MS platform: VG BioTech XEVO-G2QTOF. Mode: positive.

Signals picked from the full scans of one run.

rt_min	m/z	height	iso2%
6.03	491.176	3.6e2	-
6.09	525.228	1.5e2	-
6.09	497.236	2.6e2	-
6.10	628.260	1.0e2	-
6.10	508.225	5.5e1	-
6.10	497.216	9.0e1	-
6.10	153.095	3.9e1	-
6.11	496.237	1.1e2	-
6.11	625.195	7.8e1	-
6.12	622.182	4.9e1	-
6.13	623.197	3.1e2	-
6.14	625.203	2.1e1	-
6.15	525.220	7.3e1	-
6.16	325.103	9.3e1	-
6.16	625.249	4.2e1	-
6.17	462.176	9.0e1	-
6.24	628.219	4.6e1	-
6.24	166.031	2.5e1	-
6.25	633.222	4.8e1	-
6.25	413.173	3.7e1	-
6.25	511.197	1.4e3	-
6.25	164.037	5.8e2	-
6.25	494.183	2.4e2	-
6.25	493.203	1.9e2	-
6.26	493.185	6.4e2	-
6.26	475.176	1.1e2	-
6.26	122.024	1.0e2	-
6.26	674.227	3.4e3	17
6.26	475.163	8.1e1	-
6.26	656.216	7.2e1	-
6.27	122.027	1.6e2	-
6.27	632.219	1.8e2	-
6.28	633.232	6.7e1	-
6.28	678.235	4.7e1	-
6.28	512.175	9.0e1	-
6.28	483.198	4.5e1	-
6.29	493.211	1.0e2	-
6.29	493.169	1.6e2	-
6.36	171.079	3.9e1	-
6.37	509.190	1.0e2	-
6.37	510.182	9.6e1	-
6.44	511.187	1.4e2	-
6.44	674.250	1.1e2	-
6.44	483.191	4.2e1	-
6.44	164.036	1.8e2	-
6.45	674.228	4.0e2	22
6.45	493.182	1.0e2	-
6.45	511.198	1.4e2	-
6.45	595.258	4.1e1	-
6.47	122.026	6.0e1	-
6.61	475.175	1.7e2	-
6.62	493.187	9.5e2	-
6.62	145.065	1.4e2	-
6.62	431.187	6.0e1	-
6.68	510.188	8.9e1	-
7.71	197.098	8.7e1	-
7.71	155.086	7.3e1	-
7.72	513.182	1.6e2	-
7.72	430.175	5.7e1	-
7.73	493.184	1.8e3	-
7.73	452.178	1.1e2	-
7.73	159.081	4.7e1	-
7.73	187.079	4.0e1	-
7.73	340.142	2.6e1	-
7.73	511.197	3.1e3	-
7.73	475.180	3.8e2	-
7.73	171.079	2.4e2	-
7.73	433.157	3.7e1	-
7.74	177.092	3.4e1	-
7.75	495.179	1.2e2	-
7.75	161.056	3.8e1	-
7.76	315.138	1.1e2	-
7.76	429.167	7.4e1	-
10.82	547.228	1.1e2	-
10.82	547.252	4.0e1	-
10.82	519.235	3.9e1	-
10.92	93.070	2.2e1	-
11.08	625.275	7.3e2	-
11.18	593.276	8.9e3	8
11.18	461.231	2.1e2	-
11.19	533.255	1.4e3	-
11.20	504.237	2.4e1	-
11.32	226.166	6.0e1	-
11.33	224.164	7.0e2	-
11.39	607.292	1.5e4	10
11.39	547.271	2.7e3	5
11.39	461.237	4.7e2	-
11.39	606.278	3.5e2	-
11.39	575.264	8.5e1	-
11.44	462.248	5.8e1	-
11.71	224.165	4.4e2	-
11.79	93.070	4.4e1	-
11.88	321.310	1.0e2	-
11.89	338.341	1.1e3	-
11.90	321.318	1.7e2	-
11.90	97.101	1.1e2	-
11.90	81.072	2.8e1	-
11.90	93.068	6.1e1	-
11.90	109.102	3.7e1	-
12.00	141.959	5.6e1	-
